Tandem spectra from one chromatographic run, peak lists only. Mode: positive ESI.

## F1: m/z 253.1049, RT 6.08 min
(88.0754, 100) / (95.0856, 81) / (111.0792, 47) / (120.9975, 57) / (123.0810, 89) / (133.1006, 80) / (135.1210, 52) / (137.0947, 95) / (139.0092, 67) / (159.1159, 50)

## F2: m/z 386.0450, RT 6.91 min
(163.0340, 14) / (164.0446, 5) / (175.0322, 9) / (176.0415, 7) / (220.0674, 22) / (255.1199, 4) / (298.9752, 12) / (342.0186, 19) / (343.0237, 6) / (386.0450, 100)

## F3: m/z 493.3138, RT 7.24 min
(104.1084, 3) / (123.0397, 3) / (155.0706, 2) / (181.0859, 2) / (184.0733, 8) / (209.0848, 2) / (265.1030, 2) / (319.1896, 2) / (321.2368, 2) / (493.3152, 100)

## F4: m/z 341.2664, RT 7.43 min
(95.0869, 6) / (123.0416, 7) / (133.1018, 5) / (135.1179, 5) / (137.0945, 11) / (181.0799, 6) / (183.0625, 12) / (209.0748, 7) / (227.0803, 5) / (341.2654, 100)

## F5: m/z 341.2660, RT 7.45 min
(95.0877, 6) / (111.0800, 6) / (123.0430, 6) / (123.0799, 11) / (139.0065, 9) / (209.0785, 23) / (268.3017, 6) / (292.0786, 5) / (339.1394, 8) / (341.2650, 100)

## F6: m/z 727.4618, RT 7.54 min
(123.0420, 3) / (133.0848, 1) / (181.0831, 2) / (195.1004, 1) / (197.0791, 1) / (253.1052, 2) / (255.1228, 1) / (267.1170, 1) / (367.1886, 1) / (727.4615, 100)

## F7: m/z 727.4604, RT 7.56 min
(121.0665, 1) / (123.0415, 2) / (137.0585, 1) / (184.0708, 1) / (197.0771, 1) / (237.1096, 1) / (345.1534, 1) / (385.1841, 1) / (725.3857, 1) / (727.4612, 100)

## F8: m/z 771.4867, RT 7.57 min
(123.0406, 3) / (137.0572, 2) / (181.0841, 2) / (184.0732, 34) / (185.0770, 2) / (197.0809, 2) / (209.0797, 3) / (237.1106, 2) / (267.1271, 2) / (771.4872, 100)

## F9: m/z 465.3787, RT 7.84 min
(89.0609, 7) / (97.0658, 5) / (133.0884, 8) / (167.9941, 100) / (168.9951, 17) / (169.9914, 16) / (181.0845, 5) / (193.0891, 6) / (463.2651, 6) / (463.3041, 30)

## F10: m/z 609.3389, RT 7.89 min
(123.0424, 3) / (137.0567, 4) / (181.0835, 2) / (197.0805, 4) / (223.0957, 2) / (295.1525, 3) / (321.1296, 2) / (323.1483, 3) / (329.1558, 2) / (609.3416, 100)

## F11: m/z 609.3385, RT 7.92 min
(123.0416, 5) / (179.0655, 4) / (193.0853, 5) / (198.1516, 4) / (209.0802, 4) / (237.1044, 4) / (321.2037, 4) / (323.1450, 4) / (607.3298, 4) / (609.3410, 100)

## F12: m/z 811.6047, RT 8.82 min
(146.9822, 10) / (184.0736, 100) / (185.0771, 15) / (186.0779, 5) / (605.5511, 3) / (627.5340, 9) / (628.5375, 3) / (751.5253, 7) / (808.5764, 5) / (811.6021, 6)

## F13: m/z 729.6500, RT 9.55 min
(184.0735, 78) / (185.0773, 3) / (354.3375, 8) / (376.3195, 100) / (377.3229, 25) / (378.3267, 3)

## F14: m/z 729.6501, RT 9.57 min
(184.0736, 100) / (185.0764, 3) / (354.3383, 6) / (376.3193, 31) / (377.3221, 7)

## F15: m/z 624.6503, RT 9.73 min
(312.3270, 100) / (313.3303, 22) / (540.0072, 4) / (622.0302, 36) / (623.0322, 7)

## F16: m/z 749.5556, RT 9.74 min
(184.0740, 100) / (185.0777, 8) / (447.2946, 3) / (451.3047, 11) / (452.3090, 3) / (746.6047, 7) / (747.6113, 5) / (749.5541, 42)

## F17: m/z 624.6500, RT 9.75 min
(312.3271, 100) / (313.3304, 22) / (622.0302, 20) / (623.0325, 4)

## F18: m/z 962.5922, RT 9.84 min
(123.0428, 1) / (184.0732, 1) / (681.3492, 9) / (682.3502, 3) / (683.3635, 6) / (684.3681, 3) / (799.5373, 2) / (962.5916, 100)

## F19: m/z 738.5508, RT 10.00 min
(123.0413, 2) / (137.0565, 2) / (184.0739, 5) / (197.0790, 2) / (209.0786, 2) / (237.1109, 1) / (304.2666, 1) / (323.1448, 2) / (736.5348, 2) / (738.5508, 100)

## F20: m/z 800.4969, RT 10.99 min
(167.9937, 100) / (168.9962, 8) / (169.9895, 8) / (184.0744, 9) / (279.2319, 4) / (337.2748, 11) / (782.4872, 20) / (783.4886, 13) / (784.4927, 4) / (800.4965, 15)

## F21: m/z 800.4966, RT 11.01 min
(167.9935, 100) / (168.9956, 8) / (169.9902, 10) / (184.0737, 7) / (279.2338, 4) / (337.2738, 12) / (782.4861, 23) / (783.4888, 15) / (784.4909, 7) / (800.4948, 16)

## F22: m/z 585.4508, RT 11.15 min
(306.2798, 100) / (307.2825, 20) / (324.2904, 22) / (325.2942, 4) / (558.0186, 6) / (585.4494, 14)

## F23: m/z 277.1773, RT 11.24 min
(123.0815, 6) / (135.1139, 4) / (137.0958, 6) / (173.0529, 8) / (201.0470, 100) / (202.0502, 10) / (219.0569, 12) / (219.1012, 4) / (221.1134, 8) / (277.1792, 12)

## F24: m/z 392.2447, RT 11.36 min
(123.0825, 3) / (149.0236, 9) / (167.9939, 100) / (168.9958, 11) / (169.9887, 8) / (335.1850, 4) / (392.2442, 17)

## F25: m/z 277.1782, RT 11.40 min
(91.0565, 7) / (107.0852, 4) / (123.0789, 19) / (173.0538, 7) / (179.1061, 4) / (201.0464, 100) / (202.0491, 12) / (219.0559, 24) / (220.0592, 4) / (221.1130, 9)

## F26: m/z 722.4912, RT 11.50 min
(439.2033, 15) / (495.2668, 86) / (496.2694, 26) / (551.3290, 100) / (552.3327, 37) / (607.3918, 91) / (608.3956, 37) / (663.4539, 56) / (664.4585, 28) / (685.4368, 14)

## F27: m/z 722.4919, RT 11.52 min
(439.2047, 16) / (495.2668, 83) / (496.2702, 27) / (551.3291, 100) / (552.3325, 37) / (607.3917, 90) / (608.3953, 37) / (663.4540, 64) / (664.4571, 29) / (685.4354, 14)

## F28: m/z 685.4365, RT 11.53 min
(685.4365, 100)

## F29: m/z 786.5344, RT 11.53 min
(124.0870, 100) / (184.0737, 60) / (495.2667, 30) / (496.2696, 11) / (551.3290, 41) / (552.3329, 13) / (607.3915, 45) / (608.3945, 20) / (663.4544, 39) / (664.4576, 17)

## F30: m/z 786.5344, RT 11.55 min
(124.0870, 100) / (184.0737, 49) / (495.2669, 31) / (496.2697, 11) / (551.3290, 39) / (552.3328, 14) / (607.3923, 40) / (608.3940, 18) / (663.4548, 31) / (664.4580, 18)

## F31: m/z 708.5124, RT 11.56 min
(123.0423, 19) / (439.2071, 26) / (495.2648, 95) / (496.2704, 50) / (551.3295, 98) / (552.3364, 55) / (607.3911, 96) / (608.3954, 71) / (663.4551, 100) / (664.4576, 42)

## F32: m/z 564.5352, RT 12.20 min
(282.2808, 41) / (283.2824, 7) / (299.3091, 6) / (308.2971, 100) / (309.2974, 22) / (310.3128, 20) / (311.3138, 10) / (323.1462, 8) / (326.3058, 22) / (327.3146, 5)

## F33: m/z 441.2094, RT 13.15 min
(123.0416, 100) / (137.0575, 36) / (181.0840, 48) / (193.0852, 42) / (195.0995, 27) / (209.0777, 47) / (223.0941, 38) / (237.1102, 57) / (251.1267, 43) / (255.1181, 29)

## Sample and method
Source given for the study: food metagenome
MS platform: maXis
Material: food and beverage
Method: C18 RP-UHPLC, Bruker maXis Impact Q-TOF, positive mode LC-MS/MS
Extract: ethanol
Title: Global Foodomics dataset 3500
Accession: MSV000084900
